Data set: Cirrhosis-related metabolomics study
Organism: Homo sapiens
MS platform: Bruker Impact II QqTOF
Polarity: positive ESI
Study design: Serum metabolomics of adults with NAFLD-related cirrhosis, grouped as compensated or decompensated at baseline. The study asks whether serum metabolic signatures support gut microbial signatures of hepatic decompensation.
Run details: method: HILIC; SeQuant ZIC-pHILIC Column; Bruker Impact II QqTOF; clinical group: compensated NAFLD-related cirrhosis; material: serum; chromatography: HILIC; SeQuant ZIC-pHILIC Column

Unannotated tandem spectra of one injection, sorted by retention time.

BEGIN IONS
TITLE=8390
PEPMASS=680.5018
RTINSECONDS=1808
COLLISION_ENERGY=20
607.406 19
663.463 100
664.470 44
END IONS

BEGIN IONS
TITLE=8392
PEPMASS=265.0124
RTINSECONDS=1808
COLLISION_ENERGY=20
223.982 59
241.994 44
250.994 100
251.986 29
END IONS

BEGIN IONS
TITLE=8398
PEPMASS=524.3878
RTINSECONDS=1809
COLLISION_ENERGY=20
524.383 100
END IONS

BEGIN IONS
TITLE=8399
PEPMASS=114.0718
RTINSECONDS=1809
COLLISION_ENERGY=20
114.071 100
END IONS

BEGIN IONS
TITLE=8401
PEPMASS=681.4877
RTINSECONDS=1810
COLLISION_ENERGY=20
607.404 20
663.468 100
664.469 49
665.477 16
END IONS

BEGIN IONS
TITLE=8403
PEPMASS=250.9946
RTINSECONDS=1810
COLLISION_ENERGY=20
196.972 51
223.982 100
241.994 78
250.993 29
END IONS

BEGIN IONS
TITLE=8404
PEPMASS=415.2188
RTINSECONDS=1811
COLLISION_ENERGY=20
119.090 100
END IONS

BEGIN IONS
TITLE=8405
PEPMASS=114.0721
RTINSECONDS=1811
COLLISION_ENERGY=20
114.071 100
END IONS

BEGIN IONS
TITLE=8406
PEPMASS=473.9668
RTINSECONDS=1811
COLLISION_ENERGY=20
473.967 100
END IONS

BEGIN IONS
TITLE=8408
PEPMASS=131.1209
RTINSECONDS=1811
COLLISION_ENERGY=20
73.068 100
86.102 71
END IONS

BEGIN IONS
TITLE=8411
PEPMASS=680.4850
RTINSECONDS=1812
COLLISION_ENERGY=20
607.402 28
663.466 100
664.471 54
END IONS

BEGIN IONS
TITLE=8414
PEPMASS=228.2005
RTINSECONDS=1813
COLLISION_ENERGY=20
81.074 83
95.090 100
109.106 99
END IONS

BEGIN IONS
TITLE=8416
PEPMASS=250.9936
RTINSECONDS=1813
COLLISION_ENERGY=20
196.972 50
223.983 87
241.994 100
250.993 44
END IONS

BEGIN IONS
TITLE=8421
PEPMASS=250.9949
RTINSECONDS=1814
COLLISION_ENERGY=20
196.970 52
223.983 100
241.994 72
END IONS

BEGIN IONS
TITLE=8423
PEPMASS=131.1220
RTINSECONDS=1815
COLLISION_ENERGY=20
86.100 100
END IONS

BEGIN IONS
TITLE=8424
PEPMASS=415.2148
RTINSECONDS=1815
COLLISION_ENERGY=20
119.091 100
END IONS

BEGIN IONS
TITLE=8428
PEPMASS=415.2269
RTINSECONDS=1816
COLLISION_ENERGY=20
119.090 100
END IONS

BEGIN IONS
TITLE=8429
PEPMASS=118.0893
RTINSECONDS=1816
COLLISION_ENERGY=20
72.085 100
END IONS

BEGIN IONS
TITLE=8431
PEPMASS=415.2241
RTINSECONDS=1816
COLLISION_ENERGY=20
119.090 100
END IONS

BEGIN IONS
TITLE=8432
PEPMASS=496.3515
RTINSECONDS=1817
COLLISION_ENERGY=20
104.111 46
184.079 57
496.348 100
END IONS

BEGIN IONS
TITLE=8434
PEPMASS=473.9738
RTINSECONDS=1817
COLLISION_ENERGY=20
473.965 100
END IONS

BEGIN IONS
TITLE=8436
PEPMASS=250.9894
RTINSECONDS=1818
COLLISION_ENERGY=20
196.972 69
223.984 100
241.994 71
250.993 49
END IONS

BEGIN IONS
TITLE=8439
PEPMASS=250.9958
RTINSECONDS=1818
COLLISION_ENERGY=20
196.972 50
223.983 91
241.994 100
250.993 67
END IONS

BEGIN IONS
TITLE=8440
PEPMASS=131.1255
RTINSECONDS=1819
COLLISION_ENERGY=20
86.100 100
END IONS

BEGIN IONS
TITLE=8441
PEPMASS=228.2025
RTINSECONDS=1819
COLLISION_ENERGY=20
81.074 52
83.089 59
95.090 100
109.106 61
END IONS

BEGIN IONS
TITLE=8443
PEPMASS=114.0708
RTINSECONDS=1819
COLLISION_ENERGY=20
114.070 100
END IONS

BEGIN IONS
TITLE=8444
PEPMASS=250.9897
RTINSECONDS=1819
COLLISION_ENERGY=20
196.972 38
223.983 100
241.995 65
END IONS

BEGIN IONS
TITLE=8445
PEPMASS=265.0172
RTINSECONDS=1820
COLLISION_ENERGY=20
223.983 59
241.995 56
250.994 100
251.989 29
END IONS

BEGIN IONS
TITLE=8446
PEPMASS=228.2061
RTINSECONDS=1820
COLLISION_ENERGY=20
67.057 41
81.073 55
95.089 100
109.105 62
END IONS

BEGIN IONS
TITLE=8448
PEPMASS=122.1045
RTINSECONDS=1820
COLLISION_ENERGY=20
122.102 100
END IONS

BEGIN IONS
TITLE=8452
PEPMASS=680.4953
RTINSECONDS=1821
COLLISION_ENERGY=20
607.395 22
663.465 100
664.470 49
665.470 12
END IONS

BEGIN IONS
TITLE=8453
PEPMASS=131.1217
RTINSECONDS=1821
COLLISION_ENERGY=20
86.100 100
END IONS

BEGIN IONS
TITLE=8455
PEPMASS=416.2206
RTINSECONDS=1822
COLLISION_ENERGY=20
119.090 100
END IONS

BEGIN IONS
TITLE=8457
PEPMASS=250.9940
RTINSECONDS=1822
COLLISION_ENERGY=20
196.971 49
223.983 88
241.994 100
250.993 57
END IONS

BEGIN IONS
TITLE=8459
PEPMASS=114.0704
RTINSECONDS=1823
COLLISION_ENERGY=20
114.071 100
END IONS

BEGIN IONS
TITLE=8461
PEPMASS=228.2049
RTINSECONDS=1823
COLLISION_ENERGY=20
81.074 64
83.089 48
95.090 100
109.106 87
END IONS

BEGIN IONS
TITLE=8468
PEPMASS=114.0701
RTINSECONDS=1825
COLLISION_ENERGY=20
114.070 100
END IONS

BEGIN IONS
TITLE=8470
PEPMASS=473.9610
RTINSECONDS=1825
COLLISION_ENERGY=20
464.964 99
473.965 100
END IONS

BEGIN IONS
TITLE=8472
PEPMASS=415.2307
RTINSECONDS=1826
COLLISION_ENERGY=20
119.090 100
END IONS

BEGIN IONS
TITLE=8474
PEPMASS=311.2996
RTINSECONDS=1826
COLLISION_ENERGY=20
91.058 100
149.028 39
END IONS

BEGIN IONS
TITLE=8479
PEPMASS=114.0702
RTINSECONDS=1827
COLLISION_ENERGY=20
70.069 85
114.072 100
END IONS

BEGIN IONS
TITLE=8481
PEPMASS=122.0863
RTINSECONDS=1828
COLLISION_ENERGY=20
122.101 100
END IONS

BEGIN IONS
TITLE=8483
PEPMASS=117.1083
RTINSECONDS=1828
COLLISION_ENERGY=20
70.069 38
72.084 100
END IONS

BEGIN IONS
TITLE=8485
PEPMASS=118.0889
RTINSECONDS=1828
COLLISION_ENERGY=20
72.085 100
END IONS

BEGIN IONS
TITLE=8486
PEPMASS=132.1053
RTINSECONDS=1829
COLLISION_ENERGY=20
86.100 100
END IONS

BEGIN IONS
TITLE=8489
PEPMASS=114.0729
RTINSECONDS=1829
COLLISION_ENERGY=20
114.070 100
END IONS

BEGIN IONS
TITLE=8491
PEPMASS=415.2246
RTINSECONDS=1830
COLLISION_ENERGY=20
119.090 100
END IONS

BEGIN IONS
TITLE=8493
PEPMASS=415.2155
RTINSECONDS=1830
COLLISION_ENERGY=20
119.090 100
END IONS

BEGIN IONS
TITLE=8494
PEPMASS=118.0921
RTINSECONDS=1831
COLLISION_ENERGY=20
72.084 100
END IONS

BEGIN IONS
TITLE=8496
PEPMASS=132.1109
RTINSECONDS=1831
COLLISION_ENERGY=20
86.100 100
END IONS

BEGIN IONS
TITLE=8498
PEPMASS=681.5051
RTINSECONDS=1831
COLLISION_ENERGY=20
607.403 15
663.462 100
664.470 41
665.469 11
END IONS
